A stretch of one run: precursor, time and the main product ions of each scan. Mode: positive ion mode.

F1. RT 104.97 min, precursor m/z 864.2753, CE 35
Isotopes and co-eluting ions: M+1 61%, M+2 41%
# Mass,abundance
249.243,0.04
250.996,0.04
266.954,0.18
281.095,0.41
296.965,0.03
315.381,0.02
325.066,0.15
341.056,0.30
355.179,1.00
359.257,0.02
371.108,0.30
429.076,0.18
445.065,0.25
503.050,0.19
514.700,0.04
519.095,0.08
585.571,0.03
652.571,0.02
672.549,0.05
695.632,0.03
734.831,0.03
789.617,0.07
791.706,0.03
803.533,0.04
814.616,0.17
817.671,0.04
846.588,0.03
847.513,0.04

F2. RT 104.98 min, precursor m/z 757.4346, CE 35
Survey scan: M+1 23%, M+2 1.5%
# Mass,abundance
263.051,0.07
293.269,0.07
321.032,0.13
416.933,0.06
441.511,0.08
445.313,0.07
484.410,0.09
503.523,0.06
507.354,1.00
509.226,0.06
511.196,0.13
539.453,0.06
577.500,0.13
625.051,0.06
629.351,0.07
644.758,0.10
656.930,0.10
675.338,0.19
697.704,0.13
699.810,0.12
703.312,0.07
707.230,0.08
713.223,0.09
713.975,0.06
721.473,0.16
725.064,0.15
738.500,0.13
739.480,0.37

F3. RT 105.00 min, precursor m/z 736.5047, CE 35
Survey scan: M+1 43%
# Mass,abundance
305.177,0.02
307.272,0.10
309.335,0.03
310.973,0.03
365.382,0.04
439.539,0.02
445.407,0.02
461.300,0.02
465.487,0.05
539.458,0.28
557.522,1.00
583.539,0.02
687.237,0.02
691.589,0.02
701.274,0.06
717.063,0.02
717.668,0.18
718.761,0.08

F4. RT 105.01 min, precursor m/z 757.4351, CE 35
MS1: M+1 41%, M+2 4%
# Mass,abundance
288.194,0.03
336.038,0.03
369.969,0.03
400.025,0.05
401.659,0.03
421.198,0.03
503.311,0.03
507.307,1.00
555.888,0.04
561.244,0.03
565.472,0.05
577.282,0.03
605.380,0.06
613.081,0.03
623.302,0.04
627.588,0.04
633.402,0.04
671.344,0.05
680.956,0.03
681.893,0.04
689.789,0.05
693.379,0.04
711.734,0.07
723.363,0.04
724.551,0.03
738.789,0.24
739.408,0.16
740.023,0.08

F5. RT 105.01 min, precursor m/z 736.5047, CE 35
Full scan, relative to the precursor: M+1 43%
# Mass,abundance
307.354,0.10
483.566,0.03
539.638,0.08
557.542,1.00
669.685,0.02
691.326,0.02
700.531,0.02
701.436,0.06
718.384,0.08
719.574,0.10

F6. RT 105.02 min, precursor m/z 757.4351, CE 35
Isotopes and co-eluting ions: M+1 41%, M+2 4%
# Mass,abundance
307.181,0.03
379.359,0.02
443.208,0.04
455.352,0.03
486.394,0.03
507.281,1.00
508.259,0.14
513.622,0.03
538.512,0.03
543.237,0.02
575.644,0.02
586.372,0.02
595.850,0.02
613.729,0.02
621.584,0.02
690.210,0.05
699.762,0.07
711.784,0.05
712.833,0.03
716.403,0.02
722.974,0.02
725.365,0.02
726.623,0.02
739.850,0.05
740.605,0.02

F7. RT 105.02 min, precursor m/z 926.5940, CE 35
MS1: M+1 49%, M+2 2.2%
# Mass,abundance
311.264,0.83
385.368,0.35
457.405,0.70
501.360,0.26
517.007,0.48
528.964,0.37
549.471,0.91
605.723,0.35
617.492,0.27
671.827,0.61
673.618,0.44
676.203,0.56
677.537,0.35
758.948,0.65
778.832,0.83
793.316,0.44
794.021,0.44
827.714,0.44
856.111,0.48
866.502,0.74
868.893,1.00
882.927,0.48
908.826,0.80

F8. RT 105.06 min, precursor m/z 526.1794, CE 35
# Mass,abundance
509.401,1.00

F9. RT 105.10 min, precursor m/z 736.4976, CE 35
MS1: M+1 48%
# Mass,abundance
557.433,0.30
565.054,1.00
718.397,0.33

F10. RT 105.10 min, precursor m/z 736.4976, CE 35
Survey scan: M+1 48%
# Mass,abundance
426.944,0.39
466.476,0.34
519.139,1.00
540.786,0.28
690.608,0.22
705.364,0.22
710.797,0.39

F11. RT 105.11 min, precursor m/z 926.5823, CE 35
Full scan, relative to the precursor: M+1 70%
# Mass,abundance
694.325,0.90
794.328,1.00

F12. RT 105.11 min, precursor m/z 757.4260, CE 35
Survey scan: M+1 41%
# Mass,abundance
500.655,0.20
504.411,0.33
529.538,0.18
580.418,0.30
609.167,0.20
624.924,0.18
659.186,0.24
667.477,0.36
738.502,0.40
739.268,1.00

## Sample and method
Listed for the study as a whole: Petroselinum crispum, blank sample
MS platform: LTQ-FT (Thermo Fisher Scientific)
Sample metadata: cultivar: Paramount; organism: Petroselinum crispum; tissue: shoot; treatment: cultivation shelf grown, 15N labeled
Data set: LC-MS analysis of parsley
Accession: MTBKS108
